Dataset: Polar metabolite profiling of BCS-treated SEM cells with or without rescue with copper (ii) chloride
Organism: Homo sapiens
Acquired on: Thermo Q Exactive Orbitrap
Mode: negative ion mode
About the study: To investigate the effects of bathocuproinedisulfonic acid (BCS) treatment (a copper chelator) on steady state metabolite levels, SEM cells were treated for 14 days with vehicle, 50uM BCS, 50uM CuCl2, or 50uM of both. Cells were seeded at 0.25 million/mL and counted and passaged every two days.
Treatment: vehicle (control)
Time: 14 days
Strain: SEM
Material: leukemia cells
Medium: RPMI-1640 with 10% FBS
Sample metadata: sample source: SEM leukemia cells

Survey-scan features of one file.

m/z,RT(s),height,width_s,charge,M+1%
115.076,1017,8.8e5,32,-,-
121.029,1017,8.6e5,11,-,-
128.035,1019,6.1e5,15,-,-
76.970,1020,3.9e5,19,-,-
313.931,1020,1.5e5,53,-,-
121.029,1022,8.0e5,6,-,-
143.108,1025,8.6e5,11,-,-
138.020,1025,7.2e5,20,-,-
166.054,1034,6.5e5,14,-,-
147.030,1037,2.5e5,94,-,-
138.020,1039,7.4e5,34,-,-
328.925,1039,5.5e5,169,-,-
89.024,1039,4.7e5,81,-,-
115.076,1048,7.8e5,5,-,-
121.029,1049,8.9e5,6,-,-
143.108,1049,8.9e5,8,-,-
392.864,1051,1.3e5,141,-,-
250.948,1054,3.6e5,153,-,-
143.108,1056,8.5e5,19,-,-
128.035,1056,5.9e5,34,-,-
166.054,1065,5.9e5,12,-,-
128.035,1066,5.8e5,23,-,-
314.886,1066,2.4e5,158,1,17
121.029,1070,8.0e5,6,-,-
80.965,1070,3.9e5,14,-,-
143.108,1074,7.8e5,6,-,-
166.054,1077,5.7e5,38,-,-
254.919,1077,1.9e5,97,-,-
154.960,1079,2.3e5,138,-,-
121.029,1080,8.3e5,11,-,-
138.020,1080,6.9e5,12,-,-
172.970,1080,3.2e5,143,-,-
354.879,1083,1.4e5,65,-,-
128.035,1085,5.4e5,8,-,-
100.986,1090,4.4e5,35,-,-
121.029,1091,7.4e5,12,-,-
376.861,1092,1.3e5,31,-,-
140.978,1093,3.1e5,9,-,-
194.952,1093,1.1e5,42,-,-
143.108,1096,7.7e5,12,-,-
138.020,1096,6.8e5,12,-,-
121.029,1097,8.2e5,6,-,-
128.035,1097,5.6e5,24,-,-
144.975,1100,1.3e6,6,-,-
93.001,1100,1.1e5,358,-,-
143.108,1102,9.3e5,41,-,-
115.076,1102,8.9e5,86,-,-
350.870,1103,1.3e5,13,-,-
145.123,1103,1.1e5,360,-,-
393.982,1103,1.0e5,10,-,-
895.373,1105,2.8e5,10,-,-
180.958,1105,1.7e5,219,-,-
204.913,1105,1.6e5,10,-,-
82.975,1106,5.2e5,6,-,-
162.953,1106,5.2e5,9,-,-
200.957,1106,3.5e5,22,-,-
102.990,1106,1.6e5,7,-,-
966.017,1106,1.6e5,7,-,-
416.842,1107,1.2e5,7,-,-
162.967,1108,5.0e5,7,-,-
838.398,1108,4.6e5,6,-,-
754.421,1108,2.0e5,6,-,-
154.994,1108,1.8e5,6,-,-
416.946,1108,1.2e5,3,-,-
373.884,1108,1.0e5,6,-,-
145.983,1109,5.9e5,25,-,-
180.926,1109,3.5e5,23,-,-
91.638,1109,2.5e5,20,-,-
860.387,1109,2.5e5,7,-,-
294.920,1109,2.3e5,7,-,-
79.865,1109,2.0e5,6,-,-
246.930,1109,1.6e5,23,-,-
505.834,1109,1.1e5,10,-,-
259.984,1109,1.1e5,4,-,-
269.958,1111,1.5e6,23,-,-
683.443,1111,5.8e5,18,-,-
80.965,1111,4.8e5,103,-,-
548.829,1111,4.1e5,13,-,-
266.929,1111,3.8e5,38,-,-
208.954,1111,3.7e5,13,-,-
478.857,1111,3.1e5,26,-,-
454.352,1111,2.8e5,16,-,-
228.837,1111,2.7e5,3,-,-
792.746,1111,2.6e5,7,-,-
349.390,1111,2.1e5,9,-,-
240.950,1111,1.7e5,7,-,-
150.962,1111,1.6e5,6,-,-
73.978,1111,1.6e5,6,-,-
70.313,1111,1.1e5,9,-,-
384.876,1112,1.9e5,22,-,-
484.850,1112,1.8e6,19,1,7
401.370,1112,1.7e6,19,-,-
230.936,1112,1.7e6,24,-,-
758.759,1112,1.0e6,16,-,-
296.919,1112,8.3e5,21,-,-
838.063,1112,8.2e5,31,-,-
123.971,1112,4.2e5,28,-,-
334.917,1112,4.0e5,10,-,-
306.922,1112,3.8e5,34,-,-
156.955,1112,3.5e5,16,-,-
246.898,1112,3.3e5,13,-,-
898.210,1112,3.1e5,12,-,-
167.961,1112,2.9e5,19,-,-
101.989,1112,2.8e5,23,-,-
412.886,1112,2.5e5,13,-,-
438.865,1112,2.1e5,18,-,-
419.866,1112,2.0e5,10,-,-
103.413,1112,1.9e5,7,-,-
620.815,1112,1.8e5,7,-,-
661.451,1112,1.8e5,15,-,-
122.931,1112,1.5e5,28,-,-
434.856,1112,1.4e5,7,-,-
269.928,1113,5.6e5,24,-,-
646.790,1113,1.3e5,7,-,-
310.935,1114,1.9e6,19,1,9
190.955,1114,1.1e6,23,-,-
802.741,1114,1.0e6,25,-,-
526.828,1114,1.0e6,18,-,-
296.907,1114,9.0e5,23,-,-
666.282,1114,8.3e5,18,-,-
343.897,1114,8.2e5,22,-,-
237.932,1114,7.3e5,20,-,-
362.891,1114,7.2e5,20,-,-
739.261,1114,6.1e5,16,-,-
686.781,1114,5.4e5,18,-,-
580.313,1114,3.7e5,16,-,-
400.895,1114,3.7e5,20,-,-
588.836,1114,3.3e5,16,-,-
489.853,1114,3.3e5,17,-,-
244.963,1114,3.1e5,11,-,-
315.402,1114,3.0e5,9,2,48
567.831,1114,2.5e5,10,-,-
655.291,1114,2.3e5,3,-,-
383.889,1114,2.3e5,16,-,-
408.884,1114,2.0e5,18,-,-
323.906,1114,1.8e5,6,-,-
601.805,1114,1.8e5,10,-,-
392.855,1114,1.8e5,18,-,-
334.734,1114,1.8e5,23,-,-
454.852,1114,1.5e5,10,-,-
85.752,1114,1.3e5,7,-,-
293.919,1114,1.2e5,7,-,-
400.912,1115,3.2e5,22,-,-
294.931,1115,1.4e5,23,-,-
440.923,1115,1.3e5,13,-,-
295.038,1115,1.3e5,19,-,-
376.907,1115,1.7e6,18,-,-
652.791,1115,1.7e6,18,1,20
80.012,1115,1.7e6,32,-,-
877.713,1115,1.3e6,22,-,-
256.927,1115,9.7e5,22,-,-
860.053,1115,8.0e5,7,-,-
508.836,1115,6.7e5,16,-,-
983.677,1115,6.2e5,12,-,-
970.688,1115,5.2e5,19,-,-
825.230,1115,4.8e5,13,-,-
91.639,1115,4.1e5,16,-,-
185.971,1115,3.4e5,28,-,-
522.863,1115,3.4e5,19,-,-
389.877,1115,3.4e5,16,-,-
226.018,1115,2.8e5,10,-,-
115.001,1115,2.4e5,15,-,-
352.863,1115,2.4e5,16,-,-
333.899,1115,2.3e5,13,-,-
331.894,1115,2.2e5,5,-,-
420.864,1115,1.9e5,14,-,-
628.831,1115,1.7e5,4,-,-
70.313,1115,1.7e5,6,-,-
458.828,1115,1.6e5,7,-,-
76.200,1115,1.3e5,7,-,-
595.818,1115,1.1e5,7,-,-
697.109,1116,1.6e5,12,-,-
673.800,1116,1.5e5,13,-,-
897.709,1116,1.4e6,16,-,-
336.901,1116,1.4e6,22,-,-
908.711,1116,1.2e6,22,-,-
134.973,1116,7.4e5,26,-,-
613.301,1116,7.2e5,18,-,-
182.989,1116,6.9e5,29,-,-
732.094,1116,6.6e5,19,-,-
313.917,1116,6.3e5,18,-,-
772.250,1116,6.0e5,16,2,78
176.976,1116,5.4e5,28,-,-
633.297,1116,5.2e5,16,-,-
372.894,1116,3.5e5,22,-,-
375.922,1116,3.3e5,18,-,-
449.861,1116,3.1e5,18,-,-
759.765,1116,3.0e5,7,-,-
168.973,1116,2.5e5,26,-,-
242.947,1116,2.3e5,11,-,-
373.885,1116,1.9e5,3,-,-
100.002,1116,1.8e5,10,-,-
417.862,1116,1.8e5,23,-,-
684.112,1116,1.7e5,10,-,-
100.219,1116,1.7e5,15,-,-
690.279,1116,1.3e5,11,-,-
648.120,1116,1.2e5,6,-,-
468.855,1118,4.7e5,15,-,-
692.786,1118,1.5e5,19,-,-
246.942,1118,1.8e6,23,-,-
368.384,1118,1.7e6,18,-,-
844.728,1118,1.7e6,16,1,24
789.408,1118,1.0e6,22,-,-
482.871,1118,9.1e5,19,-,-
864.724,1118,5.7e5,20,-,-
190.943,1118,5.4e5,15,-,-
845.230,1118,4.9e5,12,2,83
388.887,1118,3.5e5,9,-,-
378.886,1118,3.3e5,16,-,-
944.027,1118,2.8e5,10,-,-
527.330,1118,2.5e5,6,-,-
103.413,1118,2.2e5,9,-,-
590.815,1118,2.2e5,18,-,-
198.984,1118,2.2e5,9,-,-
401.079,1118,1.9e5,16,-,-
346.915,1118,1.3e5,4,-,-
481.888,1118,1.2e5,15,-,-
453.850,1119,1.8e6,18,-,-
303.909,1119,4.2e5,10,-,-
334.938,1119,2.5e5,23,-,-
294.869,1119,2.1e5,23,-,-
400.939,1119,1.1e5,7,-,-
295.907,1119,1.9e6,22,-,-
277.925,1119,1.2e6,22,-,-
309.951,1119,1.1e6,19,-,-
560.317,1119,8.7e5,12,2,44
203.987,1119,8.5e5,26,-,-
719.767,1119,8.4e5,16,-,-
754.088,1119,7.8e5,22,-,-
950.693,1119,7.8e5,16,-,-
547.827,1119,7.5e5,17,-,-
686.281,1119,7.2e5,19,-,-
767.418,1119,6.2e5,25,-,-
873.384,1119,6.0e5,25,-,-
480.852,1119,6.0e5,16,-,-
878.215,1119,5.5e5,7,-,-
270.928,1119,5.4e5,19,-,-
719.266,1119,4.9e5,19,-,-
792.246,1119,4.3e5,22,2,75
696.776,1119,4.3e5,15,-,-
402.884,1119,4.2e5,23,-,-
164.978,1119,3.0e5,26,-,-
124.972,1119,2.8e5,19,-,-
182.005,1119,2.8e5,12,-,-
211.953,1119,2.7e5,15,-,-
286.890,1119,2.7e5,21,-,-
402.372,1119,2.3e5,6,-,-
931.194,1119,2.2e5,9,-,-
150.962,1119,2.0e5,6,-,-
400.656,1119,1.8e5,19,-,-
73.978,1119,1.7e5,6,-,-
540.820,1119,1.6e5,13,-,-
83.726,1119,1.4e5,16,-,-
387.879,1119,1.3e5,6,-,-
614.804,1121,5.1e5,18,-,-
228.951,1121,2.0e5,13,-,-
655.291,1121,1.3e5,6,-,-
416.899,1121,1.3e6,20,-,-
82.975,1121,8.8e5,10,-,-
295.405,1121,7.4e5,18,-,-
207.953,1121,5.0e5,25,-,-
314.919,1121,4.3e5,18,-,-
163.014,1121,4.2e5,6,-,-
356.904,1121,3.5e5,9,-,-
803.073,1121,2.9e5,7,-,-
142.982,1121,2.8e5,19,-,-
683.778,1121,2.3e5,16,-,-
760.758,1121,1.7e5,13,-,-
439.863,1121,1.7e5,11,-,-
574.821,1121,1.4e5,20,-,-
620.815,1121,1.4e5,6,-,-
84.991,1121,1.4e5,13,-,-
356.885,1121,1.2e5,10,-,-
243.979,1121,1.1e5,12,-,-
171.960,1122,1.1e6,28,-,-
189.943,1122,8.6e5,28,-,-
229.022,1122,2.8e5,19,-,-
141.981,1122,2.8e5,25,-,-
186.972,1122,2.7e5,12,-,-
71.011,1122,2.7e5,20,-,-
555.826,1122,1.9e5,19,-,-
103.414,1122,1.9e5,6,-,-
134.986,1122,1.7e5,27,-,-
271.945,1122,1.6e5,4,-,-
236.106,1122,1.1e5,6,-,-
242.176,1122,1.0e5,10,-,-
386.881,1123,1.7e5,22,-,-
228.840,1124,3.8e5,23,-,-
400.847,1124,3.6e5,6,-,-
162.950,1124,2.4e5,6,-,-
838.397,1124,2.1e5,12,-,-
845.230,1124,2.1e5,10,-,-
232.925,1124,1.9e5,22,-,-
419.866,1124,1.7e5,3,-,-
373.885,1124,1.7e5,4,-,-
376.887,1124,1.3e5,6,-,-
852.726,1124,1.2e5,7,-,-
966.016,1125,2.4e5,9,-,-
168.962,1125,1.4e5,6,-,-
505.834,1125,1.1e5,3,-,-
122.963,1127,1.9e5,6,-,-
92.022,1127,1.8e5,10,-,-
250.145,1127,1.1e5,3,-,-
540.820,1127,1.1e5,7,-,-
163.016,1128,2.5e5,12,-,-
229.026,1128,2.0e5,11,-,-
754.422,1128,1.8e5,7,-,-
825.396,1130,1.4e5,7,-,-
873.718,1130,1.2e5,7,-,-
162.905,1131,2.1e5,6,-,-
739.762,1131,1.5e5,6,-,-
180.958,1134,1.6e5,16,-,-
830.053,1136,1.2e5,6,-,-
567.803,1137,1.5e5,7,-,-
799.731,1137,2.0e5,8,-,-
640.782,1137,1.9e5,7,-,-
746.747,1137,1.8e5,8,-,-
852.717,1137,1.8e5,8,-,-
843.387,1137,1.5e5,6,-,-
885.700,1137,1.3e5,6,-,-
162.969,1137,1.3e5,11,-,-
355.873,1139,3.6e5,8,-,-
840.706,1139,3.2e5,8,-,-
726.751,1139,2.7e5,8,-,-
673.770,1139,2.2e5,7,-,-
693.766,1139,2.1e5,7,-,-
779.735,1139,1.9e5,8,-,-
587.798,1139,1.3e5,8,-,-
375.869,1140,3.1e5,8,1,5
620.786,1140,2.2e5,8,1,13
456.834,1140,5.5e5,9,1,5
408.855,1140,4.4e5,8,-,-
628.773,1140,3.4e5,6,1,13
734.738,1140,3.1e5,6,-,-
946.671,1140,2.1e5,6,-,-
562.800,1140,1.9e5,8,-,-
681.757,1140,1.6e5,3,-,-
648.769,1140,1.4e5,6,1,33
116.928,1140,1.3e5,18,-,-
575.789,1140,1.1e5,5,-,-
461.837,1140,1.1e5,8,-,-
595.786,1140,1.0e5,4,1,35
416.842,1141,1.1e6,7,1,6
350.870,1141,1.0e6,8,1,4
522.806,1141,3.4e5,6,1,7
636.759,1141,1.0e5,3,1,43
310.878,1142,1.4e6,9,1,3
750.714,1142,1.9e5,6,-,-
856.679,1142,1.6e5,5,-,-
363.860,1142,1.4e5,6,-,-
383.856,1142,1.1e5,6,-,-
538.779,1143,2.2e5,6,-,-
644.747,1143,1.9e5,5,1,21
578.774,1143,1.2e5,5,-,-
178.934,1143,1.2e6,14,-,-
72.970,1143,1.1e6,6,-,-
432.816,1143,6.4e5,7,1,7
472.808,1143,3.4e5,6,-,-
424.829,1143,2.0e5,6,1,17
660.721,1143,1.7e5,4,-,-
246.904,1143,1.6e5,9,-,-
366.844,1144,6.4e5,6,1,3
554.755,1144,1.7e5,6,-,-
594.748,1144,1.0e5,6,-,-
326.852,1145,9.3e5,8,1,5
488.782,1145,2.5e5,6,-,-
448.790,1146,4.6e5,6,1,8
570.729,1146,1.6e5,6,-,-
121.029,1146,8.0e5,8,-,-
382.818,1146,5.1e5,8,-,-
262.878,1146,2.4e5,10,-,-
504.755,1146,1.9e5,6,-,-
692.670,1146,1.1e5,5,-,-
464.764,1147,4.0e5,8,1,8
586.703,1147,1.4e5,6,-,-
138.942,1148,1.9e6,21,-,-
260.880,1148,1.6e6,11,-,-
342.826,1148,8.8e5,11,1,4
156.952,1148,7.3e5,24,-,-
200.942,1148,6.9e5,23,-,-
154.915,1148,6.7e5,6,-,-
520.729,1148,1.4e5,9,-,-
140.940,1148,1.3e5,23,-,-
182.931,1149,9.0e5,23,-,-
398.792,1149,5.2e5,12,1,6
602.676,1149,1.6e5,8,-,-
480.737,1150,4.3e5,16,1,6
580.695,1150,1.1e5,15,-,-
618.652,1152,1.3e5,26,-,-
420.800,1152,1.3e5,22,-,-
458.756,1153,1.6e5,23,-,-
536.703,1153,1.1e5,17,-,-
222.885,1154,7.3e5,21,-,-
360.798,1154,4.0e5,21,1,2
194.908,1154,3.8e5,21,-,-
260.906,1154,2.3e5,9,-,-
139.976,1155,1.1e6,26,-,-
414.766,1155,6.6e5,25,1,5
320.844,1155,3.0e5,18,-,-
118.964,1155,1.2e5,27,-,-
